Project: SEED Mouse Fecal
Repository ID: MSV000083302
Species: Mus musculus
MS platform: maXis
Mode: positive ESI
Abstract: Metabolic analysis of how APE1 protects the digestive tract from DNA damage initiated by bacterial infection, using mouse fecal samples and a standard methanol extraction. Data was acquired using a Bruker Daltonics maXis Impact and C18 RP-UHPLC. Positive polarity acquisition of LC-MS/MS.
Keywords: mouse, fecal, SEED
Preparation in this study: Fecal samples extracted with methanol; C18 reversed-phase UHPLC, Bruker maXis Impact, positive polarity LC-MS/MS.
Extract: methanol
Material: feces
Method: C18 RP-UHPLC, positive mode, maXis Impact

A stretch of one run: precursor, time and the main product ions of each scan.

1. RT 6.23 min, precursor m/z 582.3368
146.0582|100, 147.0613|9
174.0527|66, 175.0554|9
192.0631|79, 193.0661|9
245.1510|7, 337.2495|4
355.2589|70, 356.2629|18

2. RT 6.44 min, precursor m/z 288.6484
93.0678|8, 119.0844|10
123.0792|11, 124.9962|9
136.9311|11, 154.9380|15
172.9484|8, 192.9565|10
196.9263|11, 218.0517|8
233.0782|100, 234.0818|12
237.9913|12, 256.0002|19

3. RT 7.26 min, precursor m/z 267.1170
123.0786|12, 194.0816|25
195.0889|16, 196.0982|9
201.0878|30, 202.0966|31
208.0970|9, 209.1054|100
210.1125|17, 213.0879|9
216.1123|18, 218.1113|37
230.1105|17, 239.1145|33

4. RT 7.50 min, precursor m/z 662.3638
121.0994|5, 123.1144|8
126.0203|12, 135.1163|5
137.0575|5, 149.1308|4
161.1291|5, 163.1482|4
181.0829|4, 197.0781|100
198.0799|9, 237.1101|13
263.1242|6

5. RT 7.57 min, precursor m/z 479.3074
97.0642|9, 123.0419|13
123.0777|15, 137.0540|8
145.0988|7, 159.1161|8
165.0893|14, 181.0790|9
193.0842|9, 197.0783|7
223.0919|7, 395.2479|14
477.3116|9, 479.3070|100

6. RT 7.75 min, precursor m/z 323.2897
95.0842|5, 111.0441|4
119.0846|4, 123.0765|6
137.0945|4, 145.0994|4
149.1263|5, 163.1102|4
193.0833|8, 225.1803|11
233.1448|4, 239.1975|7
321.1593|5, 323.2897|100

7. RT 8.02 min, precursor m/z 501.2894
123.0395|40, 137.0560|33
140.0664|19, 181.0816|36
195.0946|17, 197.0758|25
209.0753|28, 223.0925|26
237.1065|21, 253.1000|17
255.1165|25, 499.3321|100
499.3656|49, 501.2901|47

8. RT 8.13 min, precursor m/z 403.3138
93.0699|9, 97.0657|9
109.0634|11, 121.0994|10
123.0401|23, 123.0780|34
123.1149|11, 137.0569|10
161.1293|9, 179.1021|9
181.0792|10, 183.0635|11
197.0780|24, 403.3137|100

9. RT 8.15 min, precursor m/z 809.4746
180.0995|100, 181.1020|11
285.1187|14, 297.1201|9
303.1663|87, 304.1687|18
462.1964|12, 487.2898|8
489.3063|15, 501.3052|16
586.2713|11, 666.3820|16
791.4628|17, 792.4667|7

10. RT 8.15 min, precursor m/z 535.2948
115.0727|4, 123.0401|13
123.0793|5, 181.0796|6
195.0938|5, 197.0735|7
211.0918|5, 223.0930|5
251.1247|4, 255.1194|5
491.3088|5, 532.3999|5
533.3663|5, 535.2954|100

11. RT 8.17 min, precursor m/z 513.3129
107.0846|13, 123.0405|13
123.0785|18, 137.0546|20
179.0650|10, 181.0811|23
193.0837|10, 197.0784|100
209.0767|20, 221.1139|12
223.0921|13, 231.0981|10
237.1047|15, 267.1174|13

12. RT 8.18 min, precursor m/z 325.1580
97.0624|6, 109.0622|6
121.0978|10, 123.0430|7
123.0785|6, 135.1163|7
139.0724|11, 181.0806|7
183.0591|8, 193.0801|6
197.0753|6, 225.1816|11
323.1432|7, 323.2910|100

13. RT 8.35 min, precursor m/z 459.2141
123.0392|89, 123.0784|23
137.0560|45, 138.0618|21
165.0891|100, 179.0664|52
181.0799|29, 183.0598|25
193.0805|25, 195.0962|30
197.0755|50, 211.0921|24
237.1068|27, 255.1169|53

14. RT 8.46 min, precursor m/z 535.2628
123.0395|18, 123.0783|5
137.0542|6, 181.0820|6
195.0980|7, 197.0758|9
211.0901|5, 255.1180|10
435.2482|8, 447.2091|5
507.2697|12, 508.2702|6
533.3832|7, 535.2625|100

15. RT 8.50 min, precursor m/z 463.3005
123.0404|8, 123.0796|11
137.0560|7, 145.0260|42
149.0559|6, 165.0879|8
177.0520|100, 178.0562|11
179.0608|6, 197.0771|6
237.1043|8, 255.1159|14
461.2334|6, 461.3512|16

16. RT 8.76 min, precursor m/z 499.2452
97.0623|28, 123.0396|100
137.0542|29, 181.0793|42
193.0804|27, 195.0948|37
197.0767|33, 209.0730|38
221.1117|32, 223.0916|52
237.1078|62, 253.0992|32
255.1185|52, 271.1100|27

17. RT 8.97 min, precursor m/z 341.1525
97.0641|14, 121.0615|22
123.0392|43, 165.0492|16
181.0822|28, 183.0589|44
193.0793|24, 195.0974|14
209.0755|100, 211.0891|15
221.1133|14, 251.1222|16
255.1165|28, 341.1509|27

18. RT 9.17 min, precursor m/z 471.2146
111.0793|45, 123.0401|99
123.0781|39, 137.0549|56
179.0660|37, 181.0804|61
193.0825|40, 197.0753|53
207.0960|38, 209.0758|100
237.1060|35, 255.1158|58
267.1184|38, 281.1336|42

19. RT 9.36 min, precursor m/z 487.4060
97.0633|4, 121.0983|4
123.0402|10, 137.0557|6
179.1023|4, 181.0805|8
193.0792|4, 197.0748|8
209.0759|10, 211.0921|5
223.0916|5, 255.1170|6
485.3886|12, 487.4052|100

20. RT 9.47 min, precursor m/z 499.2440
123.0395|100, 123.0795|25
137.0547|46, 181.0799|52
193.0813|33, 195.0950|42
197.0739|32, 209.0764|33
223.0889|33, 237.1078|26
251.1233|29, 253.1019|26
255.1163|33, 295.1454|25

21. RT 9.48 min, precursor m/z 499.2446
121.0612|24, 123.0395|100
123.0790|33, 137.0561|37
179.0660|39, 181.0802|61
183.0586|36, 193.0811|26
195.0955|51, 197.0751|34
209.0741|35, 237.1063|54
255.1161|38, 497.2630|27

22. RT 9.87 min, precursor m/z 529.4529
121.0609|3, 123.0394|11
137.0565|4, 181.0813|6
197.0746|5, 207.0971|3
209.0765|4, 237.1059|4
253.1360|3, 255.1176|3
267.1178|3, 527.3890|4
527.4375|14, 529.4517|100

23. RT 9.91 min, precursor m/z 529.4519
123.0395|13, 123.0794|8
137.0547|9, 179.0643|5
181.0801|9, 195.0950|7
197.0746|9, 209.0759|9
211.0895|6, 237.1057|7
255.1182|12, 527.3850|7
527.4377|15, 529.4515|100

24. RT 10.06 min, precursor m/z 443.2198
121.0602|37, 123.0393|100
137.0547|30, 139.0747|24
179.0644|26, 181.0801|37
183.0591|43, 193.0798|22
195.0974|39, 197.0764|26
209.0767|34, 237.1052|44
255.1166|51, 441.2397|24

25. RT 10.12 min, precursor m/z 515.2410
123.0398|100, 137.0553|42
181.0812|70, 195.0963|57
197.0771|47, 209.0756|45
211.0912|40, 223.0920|32
237.1060|59, 251.1227|39
255.1164|52, 267.1166|41
325.1585|31, 513.2556|32

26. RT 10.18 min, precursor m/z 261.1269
97.0628|5, 121.0640|5
121.1003|7, 125.0566|5
147.0798|7, 159.1123|6
261.1279|100

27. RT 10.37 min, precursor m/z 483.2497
123.0390|100, 137.0554|22
181.0802|48, 193.0804|34
195.0958|31, 197.0760|27
209.0765|27, 221.1093|24
223.0905|24, 235.1273|22
237.1049|53, 267.1158|27
481.2353|30, 483.2508|32

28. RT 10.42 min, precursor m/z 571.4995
123.0393|14, 137.0553|9
181.0804|7, 193.0797|4
195.0969|6, 197.0759|7
209.0767|4, 211.0909|4
235.1281|4, 237.1075|4
255.1178|6, 329.1532|5
569.4833|8, 571.4977|100

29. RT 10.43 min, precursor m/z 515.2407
123.0400|100, 137.0552|56
181.0820|58, 183.0600|32
193.0814|25, 195.0958|44
197.0765|51, 209.0764|35
237.1073|30, 251.1224|33
253.1046|24, 255.1165|68
267.1158|32, 513.2635|25

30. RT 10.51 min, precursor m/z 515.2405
123.0396|100, 137.0560|41
179.0665|22, 181.0802|68
193.0803|31, 195.0963|44
197.0764|42, 209.0746|37
211.0891|27, 223.0916|26
237.1060|37, 251.1192|23
255.1161|40, 267.1157|37

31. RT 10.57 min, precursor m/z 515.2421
123.0401|100, 137.0544|39
138.0617|17, 179.0658|18
181.0803|37, 183.0596|19
193.0805|18, 195.0987|28
197.0758|42, 209.0756|24
221.1098|21, 237.1063|32
255.1169|44, 267.1178|26

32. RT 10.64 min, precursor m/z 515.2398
123.0401|100, 137.0554|33
181.0813|45, 193.0813|28
195.0969|41, 197.0761|46
209.0754|36, 223.0901|26
237.1039|29, 251.1232|26
255.1157|44, 267.1172|31
271.1104|24, 311.1429|24

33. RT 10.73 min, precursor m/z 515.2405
123.0404|100, 137.0549|69
181.0807|95, 183.0607|34
193.0807|41, 195.0967|47
197.0745|69, 209.0758|47
223.0900|35, 237.1070|48
251.1238|32, 255.1154|55
267.1195|34, 513.2587|34

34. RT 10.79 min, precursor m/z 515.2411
123.0394|100, 137.0557|43
179.0643|22, 181.0807|63
183.0614|19, 193.0803|26
195.0959|32, 197.0754|39
209.0754|34, 223.0916|22
237.1062|31, 255.1163|35
267.1157|26, 513.2576|30

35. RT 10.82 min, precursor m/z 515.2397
123.0396|100, 137.0561|51
181.0810|78, 183.0606|36
193.0802|41, 195.0959|38
197.0760|32, 209.0755|35
211.0914|25, 223.0921|28
237.1063|46, 251.1217|38
255.1158|44, 267.1165|27

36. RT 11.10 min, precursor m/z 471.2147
123.0403|100, 137.0557|40
181.0815|57, 183.0612|25
193.0821|32, 195.0968|40
197.0748|42, 209.0755|65
221.1143|28, 223.0906|25
237.1060|31, 255.1190|44
267.1178|39, 469.2355|26

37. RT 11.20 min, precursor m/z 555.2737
123.0401|100, 137.0560|40
181.0814|57, 193.0810|45
195.0976|42, 197.0758|41
209.0758|35, 223.0911|49
237.1065|56, 255.1183|44
267.1164|33, 295.1478|50
552.6295|34, 555.2661|35

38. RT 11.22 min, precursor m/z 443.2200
121.0609|27, 123.0401|100
137.0554|57, 181.0814|53
183.0594|37, 197.0757|31
209.0755|27, 223.0914|40
235.1272|28, 237.1084|48
237.1427|28, 251.1233|27
255.1178|71, 443.2233|38

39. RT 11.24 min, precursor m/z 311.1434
123.0403|42, 125.0192|12
165.0520|16, 179.0667|36
181.0812|100, 183.0613|34
193.0825|14, 197.0758|15
237.1080|13, 251.1243|16
253.1345|17, 309.1262|33
309.1622|39, 311.1424|21

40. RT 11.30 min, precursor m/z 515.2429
123.0404|100, 137.0560|31
179.0654|24, 181.0817|47
183.0611|32, 195.0964|43
197.0770|73, 209.0767|42
237.1064|33, 251.1232|26
255.1180|50, 256.2619|27
267.1184|30, 515.2371|24

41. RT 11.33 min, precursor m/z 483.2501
123.0402|100, 137.0552|47
181.0805|69, 183.0602|28
195.0983|29, 197.0770|32
209.0762|49, 223.0903|32
235.1273|41, 237.1068|50
251.1248|29, 255.1180|45
481.2354|39, 483.2513|38

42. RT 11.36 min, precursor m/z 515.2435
123.0397|100, 137.0557|61
179.0649|29, 181.0821|56
193.0832|37, 195.0974|33
197.0756|57, 209.0760|37
223.0900|35, 237.1075|40
251.1232|29, 255.1183|56
269.1338|33, 309.1624|29

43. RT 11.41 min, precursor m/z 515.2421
123.0400|100, 137.0556|47
181.0805|47, 193.0801|27
195.0990|32, 197.0769|48
209.0738|36, 237.1072|36
251.1222|32, 255.1192|36
267.1170|24, 269.1320|22
283.2595|23, 513.2582|23

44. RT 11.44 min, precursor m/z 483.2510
123.0403|100, 137.0561|41
181.0816|62, 193.0819|35
195.0970|36, 209.0756|50
223.0927|40, 235.1289|30
237.1076|62, 251.1224|32
255.1196|30, 295.1499|35
481.2345|37, 483.2488|37

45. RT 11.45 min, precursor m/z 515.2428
123.0402|100, 137.0556|45
181.0819|73, 183.0600|33
195.0960|46, 197.0757|68
209.0770|54, 223.0950|28
237.1077|38, 251.1237|33
255.1201|55, 267.1167|45
311.1407|37, 513.2617|29

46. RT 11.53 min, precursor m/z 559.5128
123.0402|11, 137.0552|10
181.0809|10, 195.0976|6
197.0771|11, 209.0757|6
237.1068|6, 253.1385|5
255.1186|10, 295.1490|5
557.2891|6, 557.4305|6
557.4820|7, 559.5132|100

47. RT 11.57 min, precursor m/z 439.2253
121.0610|38, 123.0405|100
177.0862|35, 179.0663|30
181.0814|46, 191.0685|29
193.0809|57, 209.0778|49
223.0913|51, 237.1066|42
251.1255|30, 255.1197|38
437.2112|58, 439.2274|44

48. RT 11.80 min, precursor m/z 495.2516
123.0409|100, 137.0564|39
179.0682|24, 181.0829|52
193.0829|24, 195.0971|26
209.0780|45, 223.0942|30
235.1310|25, 237.1068|45
249.1068|24, 251.1244|26
493.2322|32, 495.2556|27

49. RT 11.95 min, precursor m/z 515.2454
123.0408|100, 137.0566|42
165.0513|26, 179.0668|18
181.0828|61, 195.0971|23
197.0774|38, 209.0779|33
221.1147|18, 237.1083|31
255.1196|62, 267.1209|31
283.2630|23, 513.2616|24

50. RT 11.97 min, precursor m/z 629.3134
123.0415|100, 137.0562|63
181.0815|52, 195.0978|54
197.0780|65, 209.0780|50
237.1104|36, 255.1193|51
295.1490|36, 313.1628|35
325.1621|37, 329.1548|86
627.3347|40, 629.3196|35

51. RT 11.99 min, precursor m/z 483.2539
123.0411|100, 137.0565|24
181.0842|45, 193.0827|30
195.0977|25, 209.0773|31
221.1127|27, 223.0940|40
235.1291|23, 237.1087|31
255.1199|32, 295.1497|25
481.2370|29, 483.2571|34

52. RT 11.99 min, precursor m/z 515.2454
123.0411|100, 137.0565|55
181.0837|51, 183.0625|26
193.0822|24, 195.1004|29
197.0783|40, 209.0775|36
237.1080|32, 255.1185|45
256.2626|22, 267.1207|23
269.1344|26, 295.1483|22

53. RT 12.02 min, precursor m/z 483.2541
121.0613|36, 123.0407|100
137.0559|38, 179.0660|37
181.0827|48, 183.0612|36
193.0824|50, 195.0980|61
209.0771|48, 223.0931|41
235.1313|50, 237.1092|64
255.1203|37, 481.2413|45

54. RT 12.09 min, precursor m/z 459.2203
121.0621|26, 123.0406|100
137.0567|64, 181.0827|49
183.0616|53, 193.0832|25
195.0990|37, 197.0781|61
237.1109|36, 255.1199|93
269.1337|24, 329.1565|28
457.2394|34, 459.2211|30

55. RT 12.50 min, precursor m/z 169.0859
72.9374|6, 81.0701|11
84.9594|100, 93.0676|5
96.9336|5, 102.9702|12
109.0648|7, 111.0821|6
123.0790|15
